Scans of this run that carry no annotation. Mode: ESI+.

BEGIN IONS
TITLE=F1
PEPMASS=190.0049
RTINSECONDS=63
84.960 100
100.970 5
102.971 16
113.963 5
117.958 5
120.983 5
125.990 28
128.998 5
130.966 9
132.976 5
138.995 7
142.957 6
143.974 7
143.999 27
144.960 7
147.000 6
147.038 6
149.955 9
152.970 6
160.971 5
162.007 7
162.971 18
163.030 11
174.145 5
178.991 6
180.976 10
181.043 10
182.970 5
END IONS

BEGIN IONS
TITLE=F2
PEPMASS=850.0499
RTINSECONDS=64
210.920 6
227.928 8
232.917 5
245.939 12
299.928 12
359.949 5
431.968 6
543.964 4
544.967 5
675.972 8
808.000 100
809.011 19
850.038 7
END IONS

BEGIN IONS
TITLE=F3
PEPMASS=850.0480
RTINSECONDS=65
164.959 5
175.988 8
227.929 9
228.910 4
245.937 8
315.940 5
655.981 10
675.973 8
675.995 8
808.005 100
808.998 16
850.037 10
END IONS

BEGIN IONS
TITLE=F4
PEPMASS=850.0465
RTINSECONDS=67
155.000 5
167.942 4
227.924 9
229.920 5
245.940 4
246.922 4
299.928 7
330.001 4
543.970 6
563.966 7
583.967 4
655.977 8
675.987 13
807.925 8
808.002 100
809.013 14
850.040 9
END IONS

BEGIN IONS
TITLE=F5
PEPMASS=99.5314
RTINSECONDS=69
80.972 100
80.984 69
END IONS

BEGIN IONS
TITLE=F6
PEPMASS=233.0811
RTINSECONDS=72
77.006 11
84.959 100
100.966 21
113.966 15
118.939 10
118.982 12
143.999 32
146.995 12
149.944 13
162.973 17
163.978 15
168.921 13
169.017 10
174.986 12
177.043 15
180.959 12
181.042 12
182.126 12
193.009 36
195.918 12
196.083 17
205.039 10
208.974 12
211.015 12
216.125 10
217.050 13
227.962 18
233.080 95
END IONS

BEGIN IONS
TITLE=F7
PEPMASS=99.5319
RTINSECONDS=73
82.054 23
82.990 93
85.023 100
96.010 81
97.028 98
END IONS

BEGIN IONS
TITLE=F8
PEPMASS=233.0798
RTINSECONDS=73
84.961 46
109.966 7
109.996 11
118.951 5
125.986 8
128.984 8
143.995 17
147.999 7
157.988 5
160.913 10
162.010 9
162.971 6
163.022 9
164.980 10
166.799 3
176.981 9
186.095 10
189.987 10
190.972 14
192.941 14
194.913 6
206.048 6
206.135 10
208.947 7
208.979 9
209.092 8
211.014 13
233.083 100
END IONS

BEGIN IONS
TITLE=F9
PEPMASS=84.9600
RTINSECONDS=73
84.045 35
84.082 11
84.960 100
END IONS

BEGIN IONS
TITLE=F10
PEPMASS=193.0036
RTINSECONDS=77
84.939 9
84.960 100
88.951 12
100.076 10
100.934 17
100.994 31
119.001 8
127.000 11
128.985 49
129.016 15
135.045 43
136.048 9
145.963 10
145.997 14
146.996 17
148.992 14
149.015 14
149.940 13
150.950 8
164.980 12
165.015 15
166.987 13
169.028 14
169.990 13
174.997 35
182.954 12
183.018 23
190.885 17
END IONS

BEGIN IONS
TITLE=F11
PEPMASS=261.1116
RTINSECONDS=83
84.959 43
94.043 81
113.965 57
121.030 53
130.944 45
135.944 55
139.073 69
141.951 41
147.009 47
151.961 19
153.961 100
155.087 86
171.998 88
177.963 53
184.962 40
185.987 24
188.025 38
191.000 38
193.008 69
209.055 34
214.145 43
214.247 21
225.966 45
243.141 69
END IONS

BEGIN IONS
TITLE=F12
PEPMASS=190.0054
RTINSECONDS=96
84.960 100
85.063 8
88.956 8
102.973 10
115.964 8
116.966 8
125.987 12
130.090 5
132.009 9
134.977 7
135.107 10
138.967 11
142.994 5
143.995 12
144.957 20
145.016 13
147.943 9
150.012 6
151.971 6
161.974 9
162.007 14
162.971 15
163.027 5
167.967 8
172.992 8
181.007 8
END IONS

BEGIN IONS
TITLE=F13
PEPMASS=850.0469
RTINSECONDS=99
175.990 5
212.918 6
228.916 4
245.935 7
299.932 4
340.923 4
359.951 5
655.977 6
675.975 10
808.005 100
809.001 20
809.998 5
850.035 8
END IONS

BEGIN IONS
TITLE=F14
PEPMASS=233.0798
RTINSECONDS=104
82.009 14
84.959 35
97.971 8
100.077 14
100.975 27
100.991 10
102.969 11
113.049 7
113.964 37
125.992 15
126.973 10
130.978 12
143.998 20
144.962 19
145.015 11
146.998 21
153.005 13
162.969 20
163.004 10
163.028 16
183.031 13
183.908 14
188.931 11
193.014 14
208.981 7
209.983 9
220.137 15
233.083 100
END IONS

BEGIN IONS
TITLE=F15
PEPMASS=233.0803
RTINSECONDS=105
84.960 80
100.969 8
100.996 13
102.972 21
112.870 11
116.962 11
125.984 11
128.938 8
143.988 11
144.961 10
145.020 14
145.040 12
151.005 15
158.961 13
162.974 12
163.002 11
163.033 13
165.007 18
172.969 10
173.053 14
174.993 20
178.051 10
180.980 15
183.021 15
193.001 21
207.057 16
215.013 11
233.084 100
END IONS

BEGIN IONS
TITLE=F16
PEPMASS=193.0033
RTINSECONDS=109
84.078 15
84.961 57
86.977 18
100.995 30
106.987 15
107.955 15
108.915 23
118.939 17
120.971 22
125.022 17
128.988 21
129.023 20
132.957 18
133.006 22
134.940 20
135.012 25
135.045 42
146.998 62
147.180 16
148.004 20
153.015 18
162.960 29
164.064 34
165.007 100
174.994 100
177.010 14
181.978 15
183.019 15
END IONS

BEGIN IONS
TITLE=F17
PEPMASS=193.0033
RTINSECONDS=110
84.960 49
86.955 12
89.965 10
100.992 33
109.960 15
110.020 15
123.118 16
128.985 9
130.963 10
135.045 55
136.951 14
146.936 13
146.993 24
149.023 10
150.916 13
152.991 31
153.938 15
158.878 20
164.983 11
165.010 36
166.001 19
168.985 8
174.956 10
174.991 45
177.004 17
178.923 10
183.023 20
193.001 100
END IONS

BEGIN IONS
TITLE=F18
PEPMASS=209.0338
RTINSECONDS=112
84.959 100
87.956 15
90.969 11
102.963 12
105.035 31
118.944 10
126.997 11
130.964 20
132.902 13
145.019 17
147.080 12
149.012 9
149.056 38
161.961 11
163.008 9
163.026 29
166.124 15
169.933 15
171.012 7
174.998 24
179.969 9
181.016 23
181.041 44
193.077 11
END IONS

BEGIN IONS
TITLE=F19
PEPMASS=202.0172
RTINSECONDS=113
84.958 11
97.968 27
102.973 11
113.965 18
116.972 17
118.945 45
121.955 15
127.962 14
130.946 14
131.982 13
132.942 14
136.955 24
141.960 90
142.963 15
143.969 16
143.992 13
144.972 14
154.972 12
159.050 13
159.971 100
161.010 16
162.971 12
169.083 17
174.975 14
177.980 16
188.045 13
189.974 16
195.989 13
END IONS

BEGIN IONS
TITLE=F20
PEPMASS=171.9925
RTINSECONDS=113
80.945 6
84.959 100
90.904 11
94.077 17
102.961 13
111.028 15
111.082 7
115.008 12
120.983 7
125.990 6
130.962 15
131.956 7
135.003 4
135.045 10
143.997 7
152.953 13
153.094 12
153.946 10
155.074 9
155.111 8
157.052 13
162.008 7
167.060 8
END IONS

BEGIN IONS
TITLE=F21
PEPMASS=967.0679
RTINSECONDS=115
147.953 8
220.904 13
228.856 10
232.920 13
238.956 8
245.939 10
247.930 9
248.919 9
250.906 10
254.969 11
324.948 11
341.928 11
349.989 14
408.049 12
415.027 17
454.945 8
529.010 10
554.645 8
601.762 14
616.406 8
661.645 11
678.968 11
754.733 8
768.706 11
921.076 12
921.927 12
922.000 100
923.004 27
END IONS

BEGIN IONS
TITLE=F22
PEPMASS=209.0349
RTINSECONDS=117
84.961 100
86.096 11
88.954 8
97.996 15
100.955 13
105.037 31
106.870 4
107.048 7
108.988 10
114.091 11
126.924 9
136.952 7
145.016 20
146.014 8
149.061 17
153.960 10
155.166 9
161.961 5
162.972 20
163.031 15
166.019 6
181.040 19
183.018 12
END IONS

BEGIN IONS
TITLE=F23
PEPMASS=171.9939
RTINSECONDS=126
84.960 100
102.973 10
109.103 29
117.071 10
120.981 8
122.979 10
125.983 21
134.947 11
135.079 12
136.934 13
142.056 4
143.110 5
143.997 16
END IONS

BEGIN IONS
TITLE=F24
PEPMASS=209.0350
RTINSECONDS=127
84.960 100
85.064 12
88.968 15
99.004 15
102.970 15
105.033 40
108.914 9
108.986 15
120.984 16
131.017 11
138.954 9
144.942 11
144.961 23
144.989 16
145.021 32
148.971 10
149.041 11
149.060 62
162.973 23
163.031 59
164.096 14
164.980 14
166.987 8
172.978 13
181.039 56
184.971 14
185.036 11
204.949 15
END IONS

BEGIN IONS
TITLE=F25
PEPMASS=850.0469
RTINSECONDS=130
154.997 6
164.960 9
167.940 5
227.925 6
229.917 5
236.961 7
245.940 10
246.921 5
247.929 5
266.925 6
319.934 6
440.970 4
543.968 7
544.958 7
563.972 8
583.970 6
675.980 10
700.224 4
807.999 100
808.998 11
850.052 7
END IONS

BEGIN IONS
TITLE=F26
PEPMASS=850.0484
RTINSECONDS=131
92.031 4
225.935 5
227.930 6
245.943 7
246.923 12
391.938 6
655.982 6
675.984 9
808.002 100
809.000 13
850.046 5
END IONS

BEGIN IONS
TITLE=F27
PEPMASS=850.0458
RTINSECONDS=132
227.928 5
245.938 8
246.924 7
248.922 6
319.931 5
675.984 8
807.911 7
808.004 100
809.003 18
809.995 4
850.051 12
END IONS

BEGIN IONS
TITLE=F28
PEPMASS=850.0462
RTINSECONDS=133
166.036 4
185.949 5
210.919 4
212.915 7
227.926 8
228.910 9
234.963 5
243.947 4
245.937 8
299.930 7
317.936 5
319.940 4
431.938 5
563.963 11
675.988 11
696.003 4
808.000 100
808.998 11
850.037 10
END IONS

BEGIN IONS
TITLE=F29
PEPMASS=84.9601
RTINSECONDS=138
84.044 5
84.081 26
84.961 100
85.180 5
END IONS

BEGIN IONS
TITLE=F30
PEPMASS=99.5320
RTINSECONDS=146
79.021 30
80.986 18
85.025 49
86.956 11
88.024 95
94.026 9
96.009 100
96.035 19
97.028 30
END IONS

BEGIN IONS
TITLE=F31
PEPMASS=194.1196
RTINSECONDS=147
82.934 3
84.957 5
85.031 7
101.955 5
107.050 17
108.052 6
108.913 4
117.043 7
133.936 4
135.047 49
144.976 3
145.016 5
152.952 3
153.015 4
165.007 4
165.035 3
166.990 3
174.992 5
175.063 5
183.019 3
183.912 4
184.840 6
189.035 2
194.120 100
END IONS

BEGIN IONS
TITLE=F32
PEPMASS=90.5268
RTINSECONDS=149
79.018 46
85.024 22
87.005 45
88.024 100
END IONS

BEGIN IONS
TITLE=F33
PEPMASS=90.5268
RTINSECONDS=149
79.018 100
85.022 14
88.024 96
END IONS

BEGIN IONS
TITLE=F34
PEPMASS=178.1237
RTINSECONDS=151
84.961 9
91.055 26
97.980 6
99.004 6
117.957 4
119.051 35
136.958 8
142.837 2
149.030 5
153.960 7
158.976 6
159.081 5
162.062 7
167.023 6
169.193 7
178.125 100
END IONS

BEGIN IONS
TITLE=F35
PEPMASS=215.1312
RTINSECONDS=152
90.903 23
92.903 9
95.016 7
102.968 5
119.088 6
127.025 11
128.986 7
131.006 7
131.928 7
132.068 5
132.902 9
134.848 12
135.120 7
147.001 6
148.076 9
149.011 7
150.128 7
154.086 10
159.077 7
165.005 7
172.092 6
174.110 6
181.084 6
183.024 6
192.089 10
192.997 8
197.117 6
215.131 100
END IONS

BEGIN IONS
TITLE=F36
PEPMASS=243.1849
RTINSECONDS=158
81.069 14
84.080 12
85.064 9
102.092 80
109.114 6
122.061 5
123.119 21
125.028 6
136.067 6
141.094 6
145.093 5
161.019 7
167.110 5
177.981 8
179.177 8
182.937 5
185.020 8
185.981 11
187.985 5
191.015 6
193.140 14
197.979 5
198.136 5
203.949 6
204.987 9
217.048 5
227.208 6
243.186 100
END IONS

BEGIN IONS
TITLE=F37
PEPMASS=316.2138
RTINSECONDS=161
75.046 8
81.069 8
87.047 8
89.079 8
93.070 8
99.040 9
106.035 8
115.040 17
126.061 11
147.120 11
149.060 13
159.068 15
169.026 8
173.001 8
176.094 44
179.046 8
216.125 42
217.135 10
218.932 11
239.239 8
253.041 9
256.100 12
260.161 8
272.022 8
274.994 9
275.064 8
289.173 9
316.216 100
END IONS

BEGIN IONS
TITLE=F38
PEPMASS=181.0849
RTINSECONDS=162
89.940 7
95.087 4
97.970 14
111.969 3
113.963 21
118.090 3
123.042 47
123.082 3
127.005 4
130.972 6
131.972 3
134.096 3
135.043 4
137.100 4
138.946 4
139.985 3
140.951 3
141.956 5
144.027 3
152.025 4
154.075 3
154.940 2
157.974 4
159.971 19
165.088 6
181.085 100
END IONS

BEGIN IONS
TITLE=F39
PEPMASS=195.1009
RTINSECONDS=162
79.055 4
83.941 2
97.099 5
98.978 4
107.048 3
133.010 3
135.044 10
139.076 4
145.933 3
159.084 3
175.032 5
177.990 4
195.100 100
END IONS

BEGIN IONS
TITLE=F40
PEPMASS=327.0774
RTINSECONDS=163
96.042 4
134.049 52
135.049 12
160.057 4
175.078 11
185.167 5
203.970 4
215.091 9
220.028 4
247.122 100
248.120 20
325.158 10
END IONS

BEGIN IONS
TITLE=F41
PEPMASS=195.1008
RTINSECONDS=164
77.038 4
81.031 6
89.063 5
111.051 6
113.965 4
118.941 4
123.037 5
135.049 11
141.141 4
152.080 10
152.967 3
154.964 6
155.004 3
156.960 5
173.989 5
195.101 100
END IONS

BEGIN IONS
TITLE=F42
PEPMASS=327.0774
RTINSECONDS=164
108.068 16
116.910 13
133.087 25
134.047 42
135.051 10
136.932 9
158.020 11
190.103 10
195.103 7
201.080 9
211.094 8
213.981 7
230.145 12
231.086 7
236.004 10
246.957 6
247.123 100
248.065 6
248.123 13
249.093 6
253.155 8
257.071 9
269.077 7
282.181 6
303.063 7
307.187 7
309.108 6
325.202 18
END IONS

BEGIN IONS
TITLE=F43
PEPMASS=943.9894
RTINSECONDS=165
168.060 8
183.039 8
196.090 9
196.942 8
204.096 11
225.017 9
235.828 8
246.044 9
248.958 13
300.688 9
331.084 11
331.162 10
346.804 9
380.215 10
416.907 8
459.786 8
498.059 8
501.156 7
564.414 8
585.898 10
606.259 8
638.922 10
641.917 13
647.907 13
698.478 9
738.978 10
890.078 10
943.990 100
END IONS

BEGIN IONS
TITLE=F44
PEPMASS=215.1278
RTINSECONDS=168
80.950 10
84.959 9
109.097 9
132.936 8
139.071 9
149.940 8
151.944 8
151.964 11
152.894 6
155.027 14
168.974 13
171.040 13
171.086 14
183.104 6
187.121 6
190.966 5
193.005 7
198.974 13
199.138 15
215.126 100
END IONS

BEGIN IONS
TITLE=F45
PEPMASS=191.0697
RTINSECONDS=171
84.960 42
95.081 23
99.005 12
107.047 13
122.019 11
125.954 15
134.954 17
135.043 47
137.012 9
146.944 5
148.970 12
150.015 15
150.931 10
157.016 15
162.975 19
163.033 49
167.961 28
167.981 23
175.002 20
181.034 15
191.071 100
END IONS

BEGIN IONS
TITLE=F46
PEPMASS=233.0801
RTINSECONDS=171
84.959 9
91.057 9
119.005 9
129.069 9
137.099 10
143.999 8
144.958 9
145.020 10
149.096 8
149.946 10
168.947 10
170.942 9
181.034 14
190.967 9
193.058 14
205.003 4
209.041 18
214.145 10
233.082 100
END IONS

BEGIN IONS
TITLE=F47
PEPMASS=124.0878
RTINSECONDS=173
80.047 9
80.056 9
81.014 10
82.065 8
84.960 23
97.030 14
103.924 5
104.007 8
109.942 7
113.965 8
124.089 100
END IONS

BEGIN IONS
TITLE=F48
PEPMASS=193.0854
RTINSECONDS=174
84.958 8
85.027 11
120.967 12
127.001 13
135.045 31
149.008 11
150.077 10
150.116 8
152.062 10
168.948 13
174.992 20
176.035 8
183.018 9
193.085 100
END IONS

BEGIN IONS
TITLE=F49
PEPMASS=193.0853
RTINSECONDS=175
82.067 5
95.082 5
99.045 3
100.988 4
107.053 4
107.959 4
114.973 3
115.067 4
132.039 3
133.032 4
134.085 3
135.046 11
146.997 4
150.016 4
157.009 2
166.056 3
167.017 3
168.952 2
169.954 4
174.048 3
177.027 5
177.056 4
191.058 2
191.204 2
193.085 100
END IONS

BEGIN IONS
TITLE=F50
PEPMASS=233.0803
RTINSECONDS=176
84.963 12
100.983 9
102.863 11
105.033 11
121.063 11
125.072 15
126.102 16
131.929 15
137.057 14
141.954 11
145.001 11
146.997 10
147.048 16
160.088 13
162.974 13
166.921 14
173.040 18
188.076 9
193.054 11
193.080 20
201.078 11
204.059 10
206.997 20
211.012 9
213.040 13
215.114 10
217.131 17
233.082 100
END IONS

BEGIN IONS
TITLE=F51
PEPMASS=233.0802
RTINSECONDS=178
84.959 34
100.990 10
107.932 11
132.933 9
141.025 11
141.960 4
143.988 10
145.043 14
146.999 12
153.091 10
157.050 12
168.949 9
174.977 8
179.949 11
180.981 11
187.035 13
192.945 9
196.069 11
197.102 10
201.175 11
206.190 12
207.006 13
212.956 8
217.031 9
217.091 14
230.018 12
233.082 100
END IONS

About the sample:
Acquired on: maXis
Run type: blank
Title: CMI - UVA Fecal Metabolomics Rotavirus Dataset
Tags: CMI, GNPS, Fecal, Metabolomics
